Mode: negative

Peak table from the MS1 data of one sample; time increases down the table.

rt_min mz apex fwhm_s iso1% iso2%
11.15 173.872 1.3e1 7 - -
11.15 112.986 1.2e1 4 - -
11.15 162.988 9.6e0 6 - -
11.16 265.147 1.9e1 4 - -
11.16 195.811 1.8e1 6 - -
11.16 485.283 1.2e1 4 - -
11.16 162.984 1.1e1 5 - -
11.17 170.833 1.7e1 8 - -
11.18 197.811 2.8e1 5 - -
11.18 144.930 1.1e1 4 - -
11.18 187.851 8.1e0 11 - -
11.19 114.937 1.4e1 7 - -
11.20 102.948 2.5e1 21 - -
11.20 272.790 8.1e0 5 - -
11.20 207.831 9.1e0 5 - -
11.20 309.172 6.1e0 4 - -
11.21 199.861 1.4e1 4 - -
11.21 103.917 1.2e1 7 - -
11.23 100.931 3.4e1 5 - -
11.23 117.927 2.7e1 12 - -
11.23 190.924 8.1e0 5 - -
11.24 153.869 8.1e0 4 - -
11.24 513.321 7.1e0 7 - -
11.24 101.924 4.5e0 8 - -
11.25 103.921 1.5e1 14 - -
11.25 114.935 1.4e1 3 - -
11.26 125.876 3.1e1 17 - -
11.26 206.972 1.6e1 5 - -
11.26 161.863 1.2e1 6 - -
11.28 170.836 1.6e1 5 - -
11.28 168.833 1.1e1 4 - -
11.29 127.872 3.0e1 6 - -
11.29 405.279 1.1e1 6 - -
11.30 173.873 1.1e1 4 - -
11.31 162.842 2.1e1 4 - -
11.31 172.833 1.5e1 8 - -
11.31 218.868 6.1e0 6 - -
11.31 100.933 3.2e1 10 - -
11.31 485.288 1.1e1 5 - -
11.32 190.931 8.1e0 4 - -
11.33 137.009 3.1e1 6 - -
11.33 125.927 1.6e1 10 - -
11.33 559.300 9.1e0 10 - -
11.35 125.930 1.6e1 7 - -
11.36 160.844 2.3e1 7 - -
11.36 151.884 7.1e0 4 - -
11.37 297.155 2.3e1 7 - -
11.37 101.941 1.2e1 3 - -
11.40 117.932 3.1e1 4 - -
11.40 122.898 7.1e0 4 - -
11.41 195.811 2.3e1 12 - -
11.41 405.271 2.1e1 7 - -
11.41 170.836 1.9e1 4 - -
11.41 206.972 1.8e1 5 - -
11.41 172.868 1.3e1 5 - -
11.41 201.805 5.1e0 4 - -
11.42 277.150 7.3e0 2 - -
11.42 118.923 1.5e1 3 - -
11.43 127.872 2.1e1 10 - -
11.43 559.322 1.0e1 5 - -
11.43 267.144 7.1e0 3 - -
11.44 129.873 4.1e0 4 - -
11.44 506.256 3.0e0 5 - -
11.45 197.808 2.6e1 26 - -
11.45 117.928 2.5e1 3 - -
11.45 168.836 1.6e1 4 - -
11.45 174.870 8.3e0 9 - -
11.45 145.933 7.1e0 3 - -
11.45 122.894 6.1e0 5 - -
11.46 339.195 1.0e1 3 - -
11.46 135.900 1.0e1 8 - -
11.46 128.930 6.1e0 5 - -
11.48 137.012 2.8e1 6 - -
11.48 125.876 2.5e1 4 - -
11.48 178.974 7.1e0 3 - -
11.48 113.931 5.1e0 5 - -
11.48 190.926 3.2e0 3 - -
11.49 699.360 4.8e0 4 - -
11.51 160.846 1.9e1 4 - -
11.52 170.836 2.6e1 19 - -
11.53 183.019 1.1e1 4 - -
11.53 103.920 9.1e0 7 - -
11.54 206.975 1.3e1 6 - -
11.55 168.840 1.2e1 3 - -
11.56 297.152 3.0e1 7 - -
11.56 207.839 8.1e0 5 - -
11.57 485.293 1.5e1 4 - -
11.57 144.919 1.2e1 6 - -
11.57 112.988 9.1e0 8 - -
11.59 102.947 2.5e1 3 - -
11.59 172.837 1.7e1 5 - -
11.59 118.931 1.5e1 5 - -
11.59 195.813 1.8e1 6 - -
11.59 485.283 1.1e1 9 - -
11.59 159.880 9.6e0 8 - -
11.59 559.287 7.1e0 4 - -
11.60 145.933 9.1e0 5 - -
11.60 267.143 6.1e0 6 - -
11.60 126.878 6.1e0 7 - -
11.61 162.845 2.1e1 6 - -
